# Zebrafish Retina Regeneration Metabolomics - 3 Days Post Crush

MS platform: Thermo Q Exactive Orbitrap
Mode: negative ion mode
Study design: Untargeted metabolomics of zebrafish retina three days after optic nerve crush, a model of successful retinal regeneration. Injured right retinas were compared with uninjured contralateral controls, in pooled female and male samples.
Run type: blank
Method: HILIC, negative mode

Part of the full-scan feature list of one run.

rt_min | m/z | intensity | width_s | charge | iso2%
1.20 | 217.017 | 6.3e4 | 9 | - | -
1.20 | 264.161 | 4.8e4 | 38 | - | -
1.20 | 90.009 | 3.5e4 | 18 | - | -
1.20 | 163.039 | 3.4e4 | 7 | - | -
1.21 | 173.118 | 2.3e5 | 17 | - | -
1.21 | 202.906 | 6.9e4 | 5 | - | -
1.21 | 134.080 | 4.1e4 | 59 | - | -
1.21 | 161.893 | 3.7e4 | 12 | - | -
1.23 | 161.935 | 3.5e4 | 25 | - | -
1.27 | 166.993 | 4.8e4 | 50 | - | -
1.27 | 215.129 | 4.2e4 | 25 | - | -
1.27 | 236.871 | 4.0e4 | 12 | - | -
1.27 | 239.068 | 3.8e4 | 20 | - | -
1.27 | 234.843 | 3.4e4 | 13 | - | -
1.28 | 164.895 | 4.3e4 | 7 | - | -
1.30 | 375.180 | 3.6e4 | 13 | - | -
1.32 | 351.135 | 5.2e4 | 45 | - | -
1.32 | 207.946 | 3.9e4 | 36 | - | -
1.32 | 339.762 | 3.6e4 | 7 | - | -
1.34 | 164.839 | 6.5e4 | 8 | - | -
1.34 | 215.017 | 3.6e4 | 31 | - | -
1.35 | 136.862 | 6.1e4 | 12 | - | -
1.35 | 290.884 | 5.2e4 | 59 | - | -
1.35 | 148.023 | 4.5e4 | 42 | - | -
1.35 | 121.040 | 4.1e4 | 9 | - | -
1.35 | 293.946 | 3.9e4 | 7 | - | -
1.35 | 177.884 | 3.9e4 | 15 | - | -
1.35 | 158.893 | 3.8e4 | 12 | - | -
1.37 | 297.244 | 6.0e4 | 157 | - | -
1.37 | 264.951 | 4.8e4 | 86 | - | -
1.37 | 201.113 | 4.7e4 | 97 | - | -
1.37 | 260.863 | 4.7e4 | 7 | - | -
1.39 | 116.079 | 5.0e4 | 107 | - | -
1.41 | 393.279 | 1.5e5 | 139 | - | -
1.41 | 117.932 | 9.3e4 | 15 | - | -
1.41 | 136.862 | 5.2e4 | 12 | - | -
1.41 | 465.010 | 5.1e4 | 54 | - | -
1.41 | 221.122 | 5.0e4 | 41 | - | -
1.41 | 353.217 | 4.1e4 | 15 | - | -
1.41 | 88.987 | 3.8e4 | 19 | - | -
1.42 | 166.014 | 1.1e5 | 76 | - | -
1.42 | 203.155 | 5.6e4 | 146 | - | -
1.42 | 183.102 | 5.4e4 | 84 | - | -
1.42 | 141.936 | 4.9e4 | 94 | - | -
1.42 | 498.971 | 3.9e4 | 16 | - | -
1.42 | 137.986 | 3.8e4 | 26 | - | -
1.42 | 367.892 | 3.0e4 | 7 | - | -
1.44 | 147.029 | 1.3e5 | 8 | - | -
1.44 | 239.068 | 4.8e4 | 8 | - | -
1.44 | 176.127 | 4.1e4 | 8 | - | -
1.44 | 187.061 | 3.8e4 | 23 | - | -
1.44 | 235.122 | 3.5e4 | 20 | - | -
1.44 | 110.024 | 3.5e4 | 48 | - | -
1.46 | 168.999 | 8.2e4 | 18 | - | -
1.46 | 96.969 | 5.1e4 | 87 | - | -
1.46 | 113.925 | 4.8e4 | 32 | - | -
1.46 | 124.003 | 4.8e4 | 44 | - | -
1.46 | 530.467 | 3.6e4 | 16 | - | -
1.46 | 253.145 | 3.2e4 | 6 | - | -
1.48 | 252.969 | 5.6e4 | 29 | - | -
1.48 | 241.953 | 4.6e4 | 22 | - | -
1.48 | 121.040 | 4.3e4 | 7 | - | -
1.48 | 105.018 | 4.1e4 | 20 | - | -
1.48 | 168.836 | 4.0e4 | 17 | - | -
1.48 | 394.282 | 3.8e4 | 12 | - | -
1.48 | 203.904 | 3.7e4 | 23 | - | -
1.49 | 80.011 | 5.4e4 | 24 | - | -
1.49 | 119.985 | 5.2e4 | 60 | - | -
1.49 | 172.830 | 3.8e4 | 60 | - | -
1.51 | 147.029 | 9.3e4 | 6 | - | -
1.53 | 116.935 | 5.4e4 | 21 | - | -
1.53 | 226.109 | 4.4e4 | 38 | - | -
1.53 | 143.964 | 4.1e4 | 9 | - | -
1.53 | 183.992 | 3.5e4 | 7 | - | -
1.55 | 116.920 | 9.9e4 | 7 | - | -
1.55 | 174.954 | 5.0e4 | 22 | - | -
1.56 | 141.020 | 7.6e4 | 106 | - | -
1.56 | 176.082 | 5.1e4 | 25 | - | -
1.56 | 146.053 | 4.5e4 | 30 | - | -
1.56 | 199.911 | 4.1e4 | 50 | - | -
1.56 | 227.973 | 3.8e4 | 21 | - | -
1.56 | 180.041 | 3.3e4 | 6 | - | -
1.58 | 220.147 | 4.5e4 | 71 | - | -
1.58 | 283.894 | 4.0e4 | 9 | - | -
1.58 | 113.054 | 4.0e4 | 34 | - | -
1.58 | 336.797 | 3.7e4 | 6 | - | -
1.58 | 257.240 | 3.5e4 | 6 | - | -
1.58 | 141.055 | 3.2e4 | 10 | - | -
1.58 | 461.016 | 3.0e4 | 5 | - | -
1.60 | 203.032 | 4.1e4 | 7 | - | -
1.60 | 496.974 | 3.5e4 | 16 | - | -
1.62 | 90.009 | 4.0e4 | 12 | - | -
1.62 | 339.797 | 3.2e4 | 13 | - | -
1.63 | 180.956 | 4.5e4 | 29 | - | -
1.65 | 116.915 | 6.2e4 | 29 | - | -
1.65 | 159.935 | 5.7e4 | 50 | - | -
1.65 | 121.040 | 4.9e4 | 23 | - | -
1.65 | 218.858 | 4.0e4 | 13 | - | -
1.65 | 178.062 | 3.8e4 | 27 | - | -
1.65 | 101.923 | 3.6e4 | 18 | - | -
